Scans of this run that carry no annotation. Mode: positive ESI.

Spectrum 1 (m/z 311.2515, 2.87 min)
very strong [above 50% of base peak]: 311.2550. strong [15-50%]: 309.1313. medium [4-15%]: 121.1066	130.9792	139.0777	157.0071	165.0867	197.1224	207.0587	207.9905	210.1172	211.0935	230.9615	231.9062	233.1171	234.0084	235.1344	247.0553	247.1304	258.8852	268.9921	288.1032	288.9535	289.9202	293.1328	294.9317	309.0891	309.2616.

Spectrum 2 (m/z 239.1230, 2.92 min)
very strong [above 50% of base peak]: 239.1260. medium [4-15%]: 95.0940	119.0868	125.0635	137.1004	147.0330	150.9622	154.9910	155.0703	162.9737	163.0675	180.9834	181.0857	184.0101	191.1032	195.1433	197.1212	198.0092	198.9851	200.0759	212.9831	213.9486	216.0820	221.1205	224.1491	227.0729	237.1124	237.1497.

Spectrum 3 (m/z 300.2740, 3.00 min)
very strong [above 50% of base peak]: 140.1429. strong [15-50%]: 109.1014	125.0878	134.9797	144.0938	146.9848	162.1185	166.1396	171.1313	173.0940	174.1299	177.0972	185.1162	197.1240	206.0520	209.1549	217.1633	219.0980	219.1270	223.0934	227.0642	236.2029	237.0510	237.1920	242.0830	257.9761	263.7393	285.1282.

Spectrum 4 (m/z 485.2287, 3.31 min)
very strong [above 50% of base peak]: 413.2625	470.2893	485.2356. strong [15-50%]: 107.0486	155.9464	180.0785	185.0915	190.0717	197.0943	218.9792	221.0073	222.0708	259.0797	261.1501	290.9375	304.1895	319.2319	380.8263	386.2287	412.2834	414.2692	427.3011	430.2869	445.1379	455.2435	466.3108	470.3319	483.2671.

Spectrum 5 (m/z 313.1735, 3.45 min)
very strong [above 50% of base peak]: 311.2546	313.1769. strong [15-50%]: 311.1582. medium [4-15%]: 82.0868	109.1056	111.0477	111.0833	125.0593	199.1090	203.0064	212.0869	217.1751	219.1477	223.1167	232.8927	237.1492	248.9708	254.1480	260.1483	267.2132	268.2130	269.1472	285.2695	287.1450	290.1071	292.9482	293.2242	297.1822.

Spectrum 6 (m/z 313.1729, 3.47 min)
very strong [above 50% of base peak]: 311.2570. strong [15-50%]: 311.1676	311.1943. medium [4-15%]: 113.0281	123.0818	135.0770	137.0970	157.1846	159.0818	161.0914	177.1027	193.9916	211.1113	223.1109	236.9042	237.2045	250.1847	251.1238	255.1232	256.1070	260.2415	264.0861	269.0809	273.1907	279.1809	280.8962	293.1971	311.1230.

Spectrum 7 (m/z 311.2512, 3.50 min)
very strong [above 50% of base peak]: 235.1732	269.1554	277.2153	285.2660	309.1355	309.2444. strong [15-50%]: 148.9118	161.0929	162.0957	171.1226	172.9489	193.0943	195.0907	211.0764	232.1005	232.9290	247.0837	253.1240	256.2718	260.0839	261.0413	263.2552	268.0108	269.0675	270.1621	295.8439	308.7966	309.1846.

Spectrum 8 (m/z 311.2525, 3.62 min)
very strong [above 50% of base peak]: 311.2568. medium [4-15%]: 69.0099	100.0741	111.8819	112.0820	125.0926	140.0750	154.9417	157.1018	159.0817	163.1134	165.0588	175.0557	176.0129	191.1439	192.0365	200.9556	207.1191	228.8944	235.1257	236.1724	249.1498	269.1100	277.2153	279.9560	293.0673	308.8981	309.1278.

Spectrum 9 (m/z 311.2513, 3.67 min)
very strong [above 50% of base peak]: 311.2557. medium [4-15%]: 107.0509	109.1077	129.0706	144.1057	161.0609	170.1139	178.0679	178.1025	192.0640	214.1177	215.0186	227.1002	229.1323	232.9411	235.1274	245.0948	254.1954	257.1201	267.2098	269.1564	271.2758	290.2019	291.1962	298.0081	309.1340	309.2407	309.2794.

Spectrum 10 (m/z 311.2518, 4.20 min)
very strong [above 50% of base peak]: 309.1343. strong [15-50%]: 101.0029	136.0730	148.1110	152.9533	162.9758	195.0068	196.0171	217.0776	225.0556	230.8943	233.0165	235.1298	235.1603	258.1001	263.1125	264.1250	266.9164	270.2664	287.1306	301.1871	304.8997	309.2300	309.2996.

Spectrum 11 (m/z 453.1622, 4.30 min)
very strong [above 50% of base peak]: 453.1674. medium [4-15%]: 133.0994	191.0090	194.8657	216.1058	242.9216	259.0995	278.8349	343.1827	355.1881	355.2519	359.2433	370.1939	385.9519	410.9993	451.2579.

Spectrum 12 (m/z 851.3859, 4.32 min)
very strong [above 50% of base peak]: 437.1939. strong [15-50%]: 438.2019. medium [4-15%]: 226.9560	238.2536	325.1700	346.2495	358.8959	366.1911	415.2101	416.2124	437.2871	437.7682	439.1998	536.2247	562.7419	707.4346	711.2036	774.9282	824.3329	851.3842.

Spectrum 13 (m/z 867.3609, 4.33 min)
very strong [above 50% of base peak]: 453.1695. strong [15-50%]: 437.1938	454.1705	455.1601. medium [4-15%]: 301.1738	306.0882	403.2121	439.1913	456.1640	463.9057	568.7923	612.7251	623.7610	751.3629	845.6412.

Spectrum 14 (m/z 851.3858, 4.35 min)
very strong [above 50% of base peak]: 437.1939. strong [15-50%]: 438.1970. medium [4-15%]: 439.1975.

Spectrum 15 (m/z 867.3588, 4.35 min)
very strong [above 50% of base peak]: 453.1673. strong [15-50%]: 454.1721. medium [4-15%]: 205.9089	226.9529	285.1513	311.2527	437.1942	438.1918	455.1674	456.1754	525.6898	668.6732	734.0594	749.7321	779.8779	805.3506. weak [below 4%]: 272.1579	450.0649	589.9616	641.0534	697.8216	790.2786.

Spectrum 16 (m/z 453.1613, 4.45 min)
very strong [above 50% of base peak]: 453.1673. weak [below 4%]: 107.0921	132.8859	141.1488	197.1310	201.9725	233.8077	238.0725	288.9183	298.2830	302.0416	324.0013	326.1328	334.0775	341.2202	342.0148	359.7677	380.0623	380.1865	389.3808	390.1706	395.8446	408.1795	416.2858	427.0675	437.2916	450.7414	451.1979.

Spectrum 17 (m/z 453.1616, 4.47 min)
very strong [above 50% of base peak]: 201.0996	235.1550	305.6814	334.0488	339.2307	355.2784	360.1193. strong [15-50%]: 387.2791.

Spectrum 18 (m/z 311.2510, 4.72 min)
very strong [above 50% of base peak]: 309.1314	309.1616	309.2336. strong [15-50%]: 119.0977	135.1184	172.9629	207.0301	207.1246	217.1660	223.0093	229.1954	230.8919	231.0825	231.1279	234.0084	234.0693	239.1022	255.1067	257.0209	261.1054	270.9642	291.2027	309.2091.

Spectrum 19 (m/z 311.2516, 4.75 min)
very strong [above 50% of base peak]: 187.1610	197.0529	200.1100	214.9266	235.1275	237.1522	257.0436	271.9221	294.9512	309.1300. strong [15-50%]: 145.0559	184.1103	199.1483	211.0447	264.9664	273.1313	275.0061	281.1062	294.8589	309.1729	309.2564.

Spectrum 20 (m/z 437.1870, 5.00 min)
very strong [above 50% of base peak]: 140.0726	257.1520	269.8713	273.0555	296.1522	305.8970	337.1478	352.9073	377.1732	378.8139	381.2079. strong [15-50%]: 124.9925	190.0859	238.1801	334.9221	354.8243	374.1911	434.9889.

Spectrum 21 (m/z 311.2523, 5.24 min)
very strong [above 50% of base peak]: 295.2278	308.9187	309.1332. strong [15-50%]: 107.9650	135.0490	158.9635	166.0804	214.9163	218.1614	230.8980	230.9615	234.1180	259.9168	269.1913	289.9271	293.0022	293.1491	293.2032	294.9611	295.0157	309.1777.

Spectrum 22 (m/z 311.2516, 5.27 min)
very strong [above 50% of base peak]: 311.2552. medium [4-15%]: 162.9681	175.9543	226.0419	226.9436	232.8919	235.1633	248.9040	253.8996	262.8832	269.2757	284.9694	291.2769	309.1320	309.1717	309.2406.

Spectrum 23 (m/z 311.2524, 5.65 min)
very strong [above 50% of base peak]: 311.2539. medium [4-15%]: 121.0671	122.0546	133.0602	142.0367	158.9685	171.1198	176.9354	200.1069	214.0505	219.8727	240.9801	259.2112	270.9084	279.6959	280.0622	287.0028	288.1099	292.2667	294.9507	295.2276	309.1280	309.2044.

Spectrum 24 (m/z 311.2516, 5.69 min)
very strong [above 50% of base peak]: 123.0795	129.0639	158.9638	175.9523	197.0262	213.0998	227.0854	228.0522	237.0328	239.0318	250.9029	258.9459	274.9534	283.0451	293.2149	306.9529	309.1352	309.2386	309.2936. strong [15-50%]: 137.0551	211.1257	234.0362	235.1315	257.0309	268.2717	271.2682	293.9643	308.9018.

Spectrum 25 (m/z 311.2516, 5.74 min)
very strong [above 50% of base peak]: 311.2561. strong [15-50%]: 309.1402. medium [4-15%]: 135.0420	149.0916	161.0128	183.0611	208.9563	215.0594	217.9911	218.8618	228.1421	249.1528	255.1260	264.0049	275.1974	281.7537	284.9094	293.2103	305.0862	309.2415.

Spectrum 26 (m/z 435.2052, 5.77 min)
very strong [above 50% of base peak]: 321.1430. strong [15-50%]: 322.1505. medium [4-15%]: 73.9327	93.0710	120.0904	198.9545	226.1264	231.1735	277.1821	296.8890	301.9022	312.9410	321.6589	322.3548	325.1452	333.1324	350.8836	357.1686	360.8861	363.8603	366.2409	369.1415	389.0314	396.8431	397.0533	409.1572	415.3199	433.2837.

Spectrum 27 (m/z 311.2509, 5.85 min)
very strong [above 50% of base peak]: 101.9543	155.8123	163.1183	236.8853	240.1620	268.9464	269.0509	293.2084	309.1297	309.1737. strong [15-50%]: 129.0727	131.0862	135.1137	175.9572	180.1160	207.0974	231.9062	258.1133	268.0398	279.2368	287.2626	292.8829	293.1617	309.2373.

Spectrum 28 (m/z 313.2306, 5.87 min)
very strong [above 50% of base peak]: 311.2566. medium [4-15%]: 93.0727	95.0843	105.0646	134.9795	135.0006	149.0598	181.1512	183.0393	200.0618	227.0309	230.8828	231.0855	233.2234	235.1392	237.1089	245.0851	248.9092	255.1861	277.1751	278.8278	280.2620	290.9174	293.2133	299.2527	299.8763	301.6747.

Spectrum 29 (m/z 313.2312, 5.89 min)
very strong [above 50% of base peak]: 313.2347. strong [15-50%]: 311.2557. weak [below 4%]: 71.0987	107.9669	123.0792	149.1326	158.9633	188.9073	224.9362	226.9517	232.9345	234.9590	235.1322	243.9333	246.1673	247.0988	253.9188	256.2617	279.2331	282.6894	288.9278	293.1552	293.2131	294.9538	295.9699	296.9535	304.1339	311.1550.

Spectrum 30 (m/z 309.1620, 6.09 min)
very strong [above 50% of base peak]: 109.0658	115.9688	117.9642	160.1223	175.0710	179.1075	219.8696	233.1077	246.1579	253.1582	267.1701	268.0981	275.1275	290.9816	296.1960	300.6761	304.8493	307.1506	307.2025.

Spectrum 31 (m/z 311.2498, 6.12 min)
very strong [above 50% of base peak]: 309.1665. strong [15-50%]: 91.0543	113.0575	123.1147	130.0629	134.9774	213.0501	226.9501	243.9431	250.1591	260.1191	281.1493	286.9053	290.0831	301.6715	309.1322	309.2351	309.7274.

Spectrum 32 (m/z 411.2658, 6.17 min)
very strong [above 50% of base peak]: 156.0403	169.0473	240.1351	393.2578. strong [15-50%]: 113.0182	239.1251	241.1400	255.1159	269.1368	309.1694	371.1664	372.1687. medium [4-15%]: 133.0717	179.1476	183.0652	189.1291	191.0720	198.9935	200.1688	240.1805	248.2297	256.1281	257.1361	271.1476	281.1349	394.2693	395.9985	409.2443.

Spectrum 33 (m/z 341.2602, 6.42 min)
very strong [above 50% of base peak]: 299.1629	339.2513. strong [15-50%]: 99.0594	163.0785	164.0760	182.1228	339.1893. medium [4-15%]: 162.9739	203.0691	242.0851	246.8777	252.1817	252.7857	254.0785	255.7309	263.1227	294.9038	300.1631	311.0677	321.2027	339.1064.

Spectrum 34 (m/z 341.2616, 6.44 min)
very strong [above 50% of base peak]: 339.2505	341.2661. strong [15-50%]: 299.1636	317.1707. medium [4-15%]: 135.1160	155.0109	159.8656	172.1106	197.1224	221.1436	242.2898	248.9390	263.2355	265.2123	270.9609	295.1422	298.9327	300.1665	307.0115	311.0457	322.2406	338.8562	338.9111	339.1922	339.3400.

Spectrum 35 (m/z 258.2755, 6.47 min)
very strong [above 50% of base peak]: 258.2790. strong [15-50%]: 256.3012. medium [4-15%]: 103.0767	128.8737	132.9844	133.9893	143.9693	154.1471	177.1684	178.9319	178.9904	180.9567	181.1458	185.0049	187.1688	216.9429	238.0199	238.2287	240.2668	256.2672.

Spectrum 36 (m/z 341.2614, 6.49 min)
very strong [above 50% of base peak]: 339.2529. medium [4-15%]: 163.0772	224.2627	232.7772	237.2257	250.9018	261.1957	263.1261	284.1745	298.8677	299.1617	309.0205	311.1655	316.7162	317.1687	333.1215	338.9262	339.1885.

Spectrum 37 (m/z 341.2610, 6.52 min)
very strong [above 50% of base peak]: 339.2530. medium [4-15%]: 117.0327	133.0859	135.0586	144.0941	163.0763	212.1248	235.1491	241.1693	256.8908	263.1312	264.9020	265.2179	292.9029	299.1496	300.1776	301.2437	302.1252	308.2832	311.8826	317.0533	317.1852	337.6894	338.3458	339.1299	339.1572	339.1902.

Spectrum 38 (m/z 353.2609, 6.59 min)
very strong [above 50% of base peak]: 353.2661. medium [4-15%]: 284.6850	313.2900	331.3060	351.2506. weak [below 4%]: 125.0259	141.0709	166.0756	227.1964	241.2063	246.0401	251.1111	253.2097	256.2944	273.1841	274.9370	279.1210	279.1942	282.9314	288.9212	308.2585	309.3322	331.1919	337.2833	351.1450.

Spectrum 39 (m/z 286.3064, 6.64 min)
very strong [above 50% of base peak]: 153.1657	220.9349	268.3039	284.2906. strong [15-50%]: 57.9454	93.0269	103.0750	155.0931	212.1509	218.1914	218.9240	219.1921	223.1258	268.9210	283.1726	284.2588	284.3293.

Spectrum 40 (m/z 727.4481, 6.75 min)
very strong [above 50% of base peak]: 156.0737	341.2649	343.2680	371.2329	394.3340	400.1216	405.2099	419.1870	439.8391	464.8719	467.3255	594.2643	686.4349	707.3729.

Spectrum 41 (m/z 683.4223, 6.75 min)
very strong [above 50% of base peak]: 161.0940	186.0818	268.1090	272.1654	336.9290	394.7886	405.2339	437.2258	445.2614	463.2983	481.1300	488.7961	538.2374	542.8464	550.8285	561.1298	575.7452	597.3199	619.8120	640.7783.

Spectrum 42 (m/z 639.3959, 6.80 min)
very strong [above 50% of base peak]: 107.9795	226.9575	227.1299	239.0929	262.1001	272.9730	273.2229	311.2564	320.1682	321.1911	330.9306	413.8524	425.1976	444.8528	447.9016	511.7780	525.1744	550.7990	553.2964	553.3758	565.7819	568.7731	573.0866	581.3880	590.8614	596.8223	605.3103	619.1415.

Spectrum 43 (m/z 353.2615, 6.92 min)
very strong [above 50% of base peak]: 227.1270	351.2609.

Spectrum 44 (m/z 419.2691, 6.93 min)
very strong [above 50% of base peak]: 111.0433	127.0366	155.0693	176.1526	220.8951	242.2640	243.0423	292.0388	295.1695	319.1753	320.1693	327.2153	341.1609	353.2610	358.7675	360.3943	361.1920	417.2549. strong [15-50%]: 293.1353.

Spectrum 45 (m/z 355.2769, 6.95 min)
very strong [above 50% of base peak]: 353.2684.

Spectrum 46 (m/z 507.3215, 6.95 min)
very strong [above 50% of base peak]: 215.0683	259.1218	262.1100	422.2175	435.2451	503.4870. strong [15-50%]: 109.9262	142.0654	155.0709	170.9925	171.0697	173.0731	197.1366	199.0976	200.1128	217.1073	229.0359	247.1369	325.8705	368.2968	371.1556	373.1907	421.0507	423.2344	489.3147	491.1303	503.0003	505.4361.

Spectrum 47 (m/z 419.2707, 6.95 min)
very strong [above 50% of base peak]: 121.1067	127.0390	149.0163	215.1792	216.9188	279.1041	283.1989	293.1320	294.1347	306.2451	345.2099	376.8563	388.2505	390.2768	412.9100	416.3671	417.2524.

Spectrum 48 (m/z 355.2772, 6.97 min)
very strong [above 50% of base peak]: 353.2684.

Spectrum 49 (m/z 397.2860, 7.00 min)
very strong [above 50% of base peak]: 119.0874	271.1543. strong [15-50%]: 93.0690	101.0220	120.0864	121.0612	129.0545	133.0626	143.0896	147.1150	148.1210	149.0964	165.0910	171.1199	199.1154	207.1014	209.1167	217.1221	227.1390	227.8325	248.0826	263.1264	264.1359	275.1346	282.1514	299.2117	312.7648	366.8122.

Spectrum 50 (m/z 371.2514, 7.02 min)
very strong [above 50% of base peak]: 369.2603. medium [4-15%]: 163.9659	196.9548	220.9395	227.1311	322.7447	335.2970	368.0673. weak [below 4%]: 161.1315	173.0362	195.1294	235.0569	263.1613	263.2033	299.2563	312.1173	331.1624	344.7068	353.2652	369.1143	369.3736.

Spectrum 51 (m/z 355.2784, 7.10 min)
very strong [above 50% of base peak]: 353.2681.

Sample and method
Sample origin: Cyanobacteria
Mass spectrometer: maXis
Preparation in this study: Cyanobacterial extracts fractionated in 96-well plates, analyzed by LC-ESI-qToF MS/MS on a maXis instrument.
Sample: method: LC-ESI-qToF MS/MS, maXis
Dataset: Cyanobacteria
Accession: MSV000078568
